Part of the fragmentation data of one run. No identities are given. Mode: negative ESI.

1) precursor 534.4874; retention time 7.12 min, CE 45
dominant (above 33% of base peak): m/z 153.161,169.215,230.162,241.969

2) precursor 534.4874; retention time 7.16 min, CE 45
dominant (above 33% of base peak): m/z 55.977,133.123,144.902,193.234,402.057,411.102,508.034

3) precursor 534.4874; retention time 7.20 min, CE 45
dominant (above 33% of base peak): m/z 134.146,207.070,244.189,408.808

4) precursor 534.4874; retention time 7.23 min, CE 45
dominant (above 33% of base peak): m/z 94.993,223.984,245.029,310.132,338.891,405.814,445.696,532.634

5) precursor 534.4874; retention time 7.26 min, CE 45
dominant (above 33% of base peak): m/z 55.994,84.925,185.887,220.031,320.982

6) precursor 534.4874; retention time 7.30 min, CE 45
dominant (above 33% of base peak): m/z 91.447
intermediate (8-33%): m/z 50.785,57.487,92.786,121.059,130.363,325.148

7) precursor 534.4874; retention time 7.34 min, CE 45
dominant (above 33% of base peak): m/z 91.448
intermediate (8-33%): m/z 51.891,63.584,65.201,96.786,118.372,120.970,136.209,141.708,206.020

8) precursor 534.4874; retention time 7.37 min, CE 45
dominant (above 33% of base peak): m/z 63.924,243.148,248.926,261.839,477.250

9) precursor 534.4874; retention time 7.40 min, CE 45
dominant (above 33% of base peak): m/z 91.447
intermediate (8-33%): m/z 53.954,55.842,183.453,313.007

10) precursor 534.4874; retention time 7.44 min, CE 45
dominant (above 33% of base peak): m/z 77.103,113.869,279.858,433.417

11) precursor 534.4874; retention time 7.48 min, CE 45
dominant (above 33% of base peak): m/z 107.885,109.139,122.048,133.950,278.328,315.288,400.451,453.285

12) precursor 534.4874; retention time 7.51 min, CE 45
dominant (above 33% of base peak): m/z 67.022,114.982,156.972,183.059,203.255,340.697,353.357

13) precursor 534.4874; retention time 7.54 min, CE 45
dominant (above 33% of base peak): m/z 91.450
intermediate (8-33%): m/z 52.058,71.121,242.781

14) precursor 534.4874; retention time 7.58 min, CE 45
dominant (above 33% of base peak): m/z 91.448
intermediate (8-33%): m/z 51.189,53.033,61.726,65.538,83.436,83.950,141.518,363.525

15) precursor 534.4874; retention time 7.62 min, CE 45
dominant (above 33% of base peak): m/z 91.448,111.176
intermediate (8-33%): m/z 51.543,62.716,63.429,110.815,120.064,352.012,519.620

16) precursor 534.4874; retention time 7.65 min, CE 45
dominant (above 33% of base peak): m/z 68.038,91.067,249.139,253.814,307.037,336.729,390.891

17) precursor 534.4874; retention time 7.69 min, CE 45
dominant (above 33% of base peak): m/z 52.932,82.085,176.098,181.149,250.739

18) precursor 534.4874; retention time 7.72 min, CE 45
dominant (above 33% of base peak): m/z 82.077,111.987,117.012,132.042,379.382

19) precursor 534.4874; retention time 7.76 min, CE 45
dominant (above 33% of base peak): m/z 126.938,208.822,254.805,263.041,485.542

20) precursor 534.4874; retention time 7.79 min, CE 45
dominant (above 33% of base peak): m/z 91.446,97.076
intermediate (8-33%): m/z 50.851,69.224,131.347,275.197,380.332

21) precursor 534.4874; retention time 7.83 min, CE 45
dominant (above 33% of base peak): m/z 118.946,169.043,199.149,266.757,312.287,356.061

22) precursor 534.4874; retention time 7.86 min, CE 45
dominant (above 33% of base peak): m/z 91.450,168.328,444.952
intermediate (8-33%): m/z 55.430,66.002,93.457,95.410,125.296,130.223,147.782

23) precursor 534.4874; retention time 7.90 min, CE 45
dominant (above 33% of base peak): m/z 54.035,56.078,69.934,75.953,129.919,205.903,232.943

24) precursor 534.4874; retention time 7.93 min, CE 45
dominant (above 33% of base peak): m/z 62.004,84.104,104.067,299.967,347.349,423.794,457.208

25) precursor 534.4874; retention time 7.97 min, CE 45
dominant (above 33% of base peak): m/z 68.052,86.876,186.936,407.120,451.759,516.012

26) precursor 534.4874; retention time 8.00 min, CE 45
dominant (above 33% of base peak): m/z 68.448,78.114,91.444,91.450,99.778,232.858,310.621,312.340
intermediate (8-33%): m/z 59.875,84.235

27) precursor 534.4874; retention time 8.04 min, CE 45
dominant (above 33% of base peak): m/z 91.448
intermediate (8-33%): m/z 65.479,69.112,84.296,132.393,191.575,214.557,241.470,275.461,294.251

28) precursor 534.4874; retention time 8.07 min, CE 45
dominant (above 33% of base peak): m/z 91.446
intermediate (8-33%): m/z 54.346,58.296,75.746,99.904,270.006

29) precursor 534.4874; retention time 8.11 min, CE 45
dominant (above 33% of base peak): m/z 179.911,217.188,364.172,395.680

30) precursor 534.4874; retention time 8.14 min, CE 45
dominant (above 33% of base peak): m/z 74.961,121.833,161.897,178.001,404.044

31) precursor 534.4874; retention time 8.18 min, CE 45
dominant (above 33% of base peak): m/z 78.946,182.043,267.197,308.709,404.846

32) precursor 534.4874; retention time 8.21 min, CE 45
dominant (above 33% of base peak): m/z 197.060,213.991,270.733,445.072,467.887,526.772

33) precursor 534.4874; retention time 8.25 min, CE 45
dominant (above 33% of base peak): m/z 66.926,70.926,363.263,440.928

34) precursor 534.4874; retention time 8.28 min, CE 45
dominant (above 33% of base peak): m/z 84.085,84.107,110.044,135.157,174.067,239.781,305.962

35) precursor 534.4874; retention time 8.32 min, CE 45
dominant (above 33% of base peak): m/z 61.900,75.883,100.037,159.990,179.796,254.957,378.461

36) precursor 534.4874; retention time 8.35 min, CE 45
dominant (above 33% of base peak): m/z 114.114,253.787,297.863,414.231,435.653,519.127

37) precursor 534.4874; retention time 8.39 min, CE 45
dominant (above 33% of base peak): m/z 106.860,149.085,239.755,259.978,274.916,364.336,454.872

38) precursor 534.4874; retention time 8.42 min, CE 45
dominant (above 33% of base peak): m/z 61.059,83.050,291.281,432.822

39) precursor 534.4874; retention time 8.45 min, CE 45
dominant (above 33% of base peak): m/z 69.353,91.446,182.237,316.732,450.076,521.990
intermediate (8-33%): m/z 181.753

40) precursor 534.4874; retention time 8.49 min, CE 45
dominant (above 33% of base peak): m/z 226.755,232.967,284.858,302.286

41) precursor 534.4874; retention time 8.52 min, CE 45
dominant (above 33% of base peak): m/z 68.095,69.299,73.079,91.445,91.451,110.714,130.663
intermediate (8-33%): m/z 60.399

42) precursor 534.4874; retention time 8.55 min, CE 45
dominant (above 33% of base peak): m/z 247.167,262.076,281.316,453.701

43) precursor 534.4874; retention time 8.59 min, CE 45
dominant (above 33% of base peak): m/z 88.057,106.026,192.814,230.087,284.830,341.837

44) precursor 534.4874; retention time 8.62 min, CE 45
dominant (above 33% of base peak): m/z 54.064,58.039,84.914,110.116,172.204,416.846

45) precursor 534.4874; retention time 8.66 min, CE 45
dominant (above 33% of base peak): m/z 132.159,166.029,209.146,247.050,269.036,289.879

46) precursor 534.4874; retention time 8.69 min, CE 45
dominant (above 33% of base peak): m/z 68.032,105.092,112.912,241.967,311.375,369.099

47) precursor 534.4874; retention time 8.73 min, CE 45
dominant (above 33% of base peak): m/z 178.812,187.904,241.814,346.190

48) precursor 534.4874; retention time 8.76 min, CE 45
dominant (above 33% of base peak): m/z 77.104,97.859,131.026,220.748

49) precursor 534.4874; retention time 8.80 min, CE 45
dominant (above 33% of base peak): m/z 76.006,103.964,135.127,155.034,185.991,263.909,291.818,324.179,457.271

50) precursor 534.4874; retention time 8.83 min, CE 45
dominant (above 33% of base peak): m/z 91.446
intermediate (8-33%): m/z 55.605,55.842,97.907,103.137,112.242,502.533

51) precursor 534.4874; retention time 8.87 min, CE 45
dominant (above 33% of base peak): m/z 150.160,160.920,171.869,356.290,420.920

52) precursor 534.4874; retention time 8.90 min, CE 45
dominant (above 33% of base peak): m/z 91.448
intermediate (8-33%): m/z 58.683,91.443,166.543,224.417,229.413,271.444,363.259,509.569

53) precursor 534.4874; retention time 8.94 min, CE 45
dominant (above 33% of base peak): m/z 91.447
intermediate (8-33%): m/z 59.575,71.718,88.821,100.297,100.349,124.173,133.301,219.971,396.057

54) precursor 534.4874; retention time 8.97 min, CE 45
dominant (above 33% of base peak): m/z 60.050,171.937,183.206,333.054,337.865

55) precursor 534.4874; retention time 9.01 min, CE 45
dominant (above 33% of base peak): m/z 165.168,182.815,215.970,371.837

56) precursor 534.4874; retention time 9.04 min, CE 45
dominant (above 33% of base peak): m/z 52.950,200.792,396.655,500.600

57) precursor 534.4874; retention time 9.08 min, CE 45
dominant (above 33% of base peak): m/z 202.934,260.300,281.082,381.369

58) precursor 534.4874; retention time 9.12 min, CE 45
dominant (above 33% of base peak): m/z 99.131,115.036,189.797,195.195,263.271,271.953,284.312,320.801,500.794

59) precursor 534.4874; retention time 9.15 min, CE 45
dominant (above 33% of base peak): m/z 91.445,91.451,185.753,257.443
intermediate (8-33%): m/z 80.025,82.503,86.806,187.561,204.536

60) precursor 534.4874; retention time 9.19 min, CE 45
dominant (above 33% of base peak): m/z 57.067,92.128,243.919,290.296,300.331,306.009,325.664,532.147

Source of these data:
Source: Homo sapiens
MS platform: Thermo LTQ XL
Preparation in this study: Tissue homogenized in 80% methanol, then dichloromethane/methanol (3:1) for lipids; dried extract. UPLC on C18 (50 x 2.1 mm, 1.7 um) with HRMS on Thermo LTQ XL, positive and negative modes.
Sample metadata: material: lung tissue; chromatography: Reversed phase; ACQUITY UPLC BEH C18 (50 x 2.1mm,1.7um)
Dataset: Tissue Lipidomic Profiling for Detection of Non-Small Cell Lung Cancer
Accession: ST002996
